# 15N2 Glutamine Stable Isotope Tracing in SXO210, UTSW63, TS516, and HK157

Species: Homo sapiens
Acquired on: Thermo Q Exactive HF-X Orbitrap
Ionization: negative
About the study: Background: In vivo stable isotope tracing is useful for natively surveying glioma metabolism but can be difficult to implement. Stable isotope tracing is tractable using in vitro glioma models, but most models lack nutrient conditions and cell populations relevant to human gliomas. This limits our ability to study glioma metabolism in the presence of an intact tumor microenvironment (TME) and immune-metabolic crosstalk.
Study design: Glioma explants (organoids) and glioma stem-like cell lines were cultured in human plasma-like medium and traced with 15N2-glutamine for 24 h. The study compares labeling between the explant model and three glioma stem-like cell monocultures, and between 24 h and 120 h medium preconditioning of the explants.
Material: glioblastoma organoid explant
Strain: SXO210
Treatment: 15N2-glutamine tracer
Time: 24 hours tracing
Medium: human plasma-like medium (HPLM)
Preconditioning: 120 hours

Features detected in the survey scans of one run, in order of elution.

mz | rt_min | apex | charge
129.092 | 10.94 | 1.1e5 | -
298.931 | 10.94 | 7.0e4 | -
155.038 | 10.94 | 7.0e4 | -
288.909 | 10.94 | 6.1e4 | -
118.051 | 10.94 | 5.6e4 | -
165.030 | 10.96 | 2.8e5 | -
215.056 | 10.96 | 1.6e5 | -
103.040 | 10.96 | 6.8e4 | -
174.962 | 10.96 | 5.7e4 | -
242.966 | 10.96 | 5.5e4 | -
99.045 | 10.96 | 5.3e4 | -
154.947 | 10.98 | 7.1e5 | -
310.902 | 10.98 | 1.1e5 | -
89.026 | 10.98 | 9.5e4 | -
166.026 | 10.98 | 7.8e4 | -
165.059 | 11.00 | 1.1e6 | -
99.009 | 11.00 | 8.2e4 | -
233.924 | 11.00 | 8.1e4 | -
234.976 | 11.00 | 6.8e4 | -
286.973 | 11.00 | 6.1e4 | -
185.082 | 11.00 | 5.8e4 | -
185.154 | 11.00 | 5.6e4 | -
210.931 | 11.02 | 2.4e5 | -
121.026 | 11.02 | 2.2e5 | -
121.027 | 11.02 | 1.9e5 | -
165.035 | 11.02 | 1.6e5 | -
134.047 | 11.02 | 9.5e4 | -
302.890 | 11.02 | 6.3e4 | -
318.921 | 11.02 | 6.1e4 | -
156.944 | 11.04 | 7.6e4 | -
440.883 | 11.04 | 7.0e4 | -
344.958 | 11.04 | 6.5e4 | -
314.927 | 11.04 | 6.0e4 | -
304.060 | 11.04 | 6.0e4 | -
139.938 | 11.04 | 5.7e4 | -
366.986 | 11.04 | 5.5e4 | -
173.957 | 11.07 | 3.1e5 | -
155.004 | 11.07 | 2.6e5 | -
121.026 | 11.07 | 2.1e5 | -
166.063 | 11.07 | 1.1e5 | -
362.906 | 11.07 | 6.4e4 | -
263.012 | 11.07 | 5.8e4 | -
164.996 | 11.07 | 5.3e4 | -
147.030 | 11.09 | 6.7e4 | -
202.975 | 11.09 | 5.8e4 | -
208.934 | 11.11 | 5.1e5 | -
77.040 | 11.11 | 3.1e5 | -
286.912 | 11.11 | 1.3e5 | -
96.960 | 11.13 | 5.1e5 | -
116.972 | 11.13 | 1.4e5 | -
99.009 | 11.13 | 1.0e5 | -
220.887 | 11.13 | 8.4e4 | -
78.919 | 11.13 | 6.0e4 | -
121.054 | 11.15 | 3.1e5 | -
220.944 | 11.15 | 2.0e5 | -
114.980 | 11.15 | 1.5e5 | -
235.953 | 11.15 | 9.3e4 | -
292.946 | 11.15 | 7.8e4 | -
165.039 | 11.15 | 7.8e4 | -
168.989 | 11.15 | 7.2e4 | -
161.045 | 11.15 | 6.7e4 | -
118.969 | 11.15 | 5.4e4 | -
181.009 | 11.17 | 2.8e5 | -
89.026 | 11.17 | 1.2e5 | -
156.961 | 11.17 | 6.5e4 | -
234.921 | 11.17 | 6.3e4 | -
156.944 | 11.17 | 5.8e4 | -
378.880 | 11.17 | 5.7e4 | -
189.040 | 11.19 | 1.4e5 | -
155.947 | 11.19 | 7.9e4 | -
224.165 | 11.19 | 7.9e4 | -
278.929 | 11.19 | 6.9e4 | -
153.067 | 11.19 | 6.1e4 | -
259.920 | 11.19 | 5.6e4 | -
165.010 | 11.21 | 2.3e5 | -
121.005 | 11.21 | 1.7e5 | -
119.059 | 11.21 | 1.5e5 | -
184.976 | 11.21 | 1.0e5 | -
121.022 | 11.21 | 7.7e4 | -
187.097 | 11.21 | 6.6e4 | -
125.024 | 11.21 | 6.1e4 | -
173.009 | 11.23 | 2.8e5 | -
85.029 | 11.23 | 9.5e4 | -
121.037 | 11.23 | 6.7e4 | -
187.024 | 11.23 | 5.9e4 | -
191.020 | 11.25 | 4.0e5 | -
386.033 | 11.25 | 2.9e5 | -
127.001 | 11.25 | 7.3e4 | -
196.065 | 11.25 | 6.9e4 | -
80.917 | 11.25 | 6.4e4 | -
123.020 | 11.25 | 6.1e4 | -
84.009 | 11.25 | 5.4e4 | -
73.029 | 11.27 | 4.6e5 | -
131.082 | 11.27 | 2.0e5 | -
129.019 | 11.27 | 1.8e5 | -
213.086 | 11.27 | 7.7e4 | -
154.014 | 11.27 | 6.3e4 | -
90.010 | 11.27 | 6.3e4 | -
165.024 | 11.29 | 5.8e5 | -
165.025 | 11.29 | 3.6e5 | -
225.208 | 11.29 | 1.6e5 | -
360.971 | 11.29 | 1.4e5 | -
225.062 | 11.29 | 6.2e4 | -
238.870 | 11.31 | 1.0e6 | -
121.027 | 11.31 | 1.9e5 | -
196.983 | 11.31 | 7.9e4 | -
376.944 | 11.31 | 7.8e4 | -
197.958 | 11.31 | 7.1e4 | -
156.994 | 11.31 | 7.0e4 | -
175.024 | 11.33 | 3.9e5 | -
165.002 | 11.33 | 2.3e5 | -
119.060 | 11.33 | 1.2e5 | -
121.019 | 11.33 | 7.4e4 | -
370.881 | 11.33 | 6.9e4 | -
213.186 | 11.33 | 5.6e4 | -
158.127 | 11.33 | 5.5e4 | -
162.893 | 11.34 | 9.4e5 | -
236.870 | 11.34 | 7.5e5 | -
161.894 | 11.34 | 3.9e5 | -
315.848 | 11.34 | 3.1e5 | -
312.849 | 11.34 | 2.9e5 | -
155.037 | 11.34 | 7.1e4 | -
124.004 | 11.34 | 7.0e4 | -
235.871 | 11.34 | 6.8e4 | -
242.867 | 11.34 | 6.4e4 | -
192.955 | 11.34 | 5.4e4 | -
164.981 | 11.36 | 9.8e5 | -
160.893 | 11.36 | 7.0e5 | -
159.894 | 11.36 | 6.1e5 | -
156.895 | 11.36 | 5.9e5 | -
164.895 | 11.36 | 3.8e5 | -
158.893 | 11.36 | 3.3e5 | -
225.210 | 11.36 | 2.0e5 | -
320.850 | 11.36 | 1.8e5 | -
241.870 | 11.36 | 1.1e5 | -
149.944 | 11.36 | 8.0e4 | -
233.978 | 11.36 | 7.8e4 | -
147.030 | 11.36 | 6.8e4 | -
243.872 | 11.36 | 6.8e4 | -
242.872 | 11.38 | 7.9e5 | -
318.848 | 11.38 | 4.0e5 | -
316.847 | 11.38 | 3.0e5 | -
77.040 | 11.38 | 2.5e5 | -
422.087 | 11.38 | 2.0e5 | 1
314.848 | 11.38 | 1.6e5 | -
317.848 | 11.38 | 1.5e5 | -
241.980 | 11.38 | 6.0e4 | -
164.979 | 11.40 | 1.0e6 | -
116.928 | 11.40 | 8.3e5 | -
165.006 | 11.40 | 3.4e5 | -
204.904 | 11.40 | 5.6e4 | -
344.958 | 11.42 | 6.6e4 | -
94.982 | 11.42 | 6.6e4 | -
121.040 | 11.42 | 5.4e4 | -
165.015 | 11.44 | 8.5e5 | -
121.005 | 11.46 | 3.8e5 | -
368.999 | 11.46 | 2.2e5 | -
71.014 | 11.46 | 7.3e4 | -
166.027 | 11.46 | 7.0e4 | -
418.901 | 11.46 | 6.5e4 | -
299.026 | 11.46 | 6.0e4 | -
154.950 | 11.46 | 6.0e4 | -
77.040 | 11.48 | 2.9e5 | -
247.022 | 11.48 | 5.4e4 | -
99.009 | 11.50 | 1.1e5 | -
154.966 | 11.50 | 1.0e5 | -
164.982 | 11.52 | 1.6e5 | -
291.083 | 11.52 | 7.4e4 | -
165.016 | 11.56 | 9.5e5 | -
165.003 | 11.56 | 2.1e5 | -
225.207 | 11.56 | 1.5e5 | -
312.172 | 11.56 | 7.4e4 | -
238.994 | 11.58 | 7.3e4 | -
119.011 | 11.59 | 1.4e5 | -
194.855 | 11.59 | 1.0e5 | -
194.903 | 11.61 | 2.3e5 | -
116.905 | 11.61 | 7.3e4 | -
238.108 | 11.61 | 6.9e4 | -
337.898 | 11.61 | 6.1e4 | -
261.073 | 11.61 | 5.3e4 | -
161.009 | 11.63 | 1.0e5 | -
302.948 | 11.63 | 7.6e4 | -
314.928 | 11.63 | 5.7e4 | -
121.054 | 11.65 | 3.6e5 | -
165.031 | 11.65 | 2.7e5 | -
76.970 | 11.65 | 2.3e5 | -
166.027 | 11.65 | 7.1e4 | -
155.037 | 11.65 | 6.8e4 | -
263.013 | 11.65 | 6.6e4 | -
269.212 | 11.65 | 6.5e4 | -
161.046 | 11.65 | 5.9e4 | -
259.921 | 11.65 | 5.8e4 | -
101.063 | 11.67 | 1.6e5 | -
90.971 | 11.67 | 1.2e5 | -
280.958 | 11.67 | 8.8e4 | -
282.958 | 11.67 | 7.9e4 | -
94.030 | 11.67 | 6.5e4 | -
199.134 | 11.69 | 6.6e4 | -
318.922 | 11.69 | 5.5e4 | -
165.055 | 11.71 | 1.1e5 | -
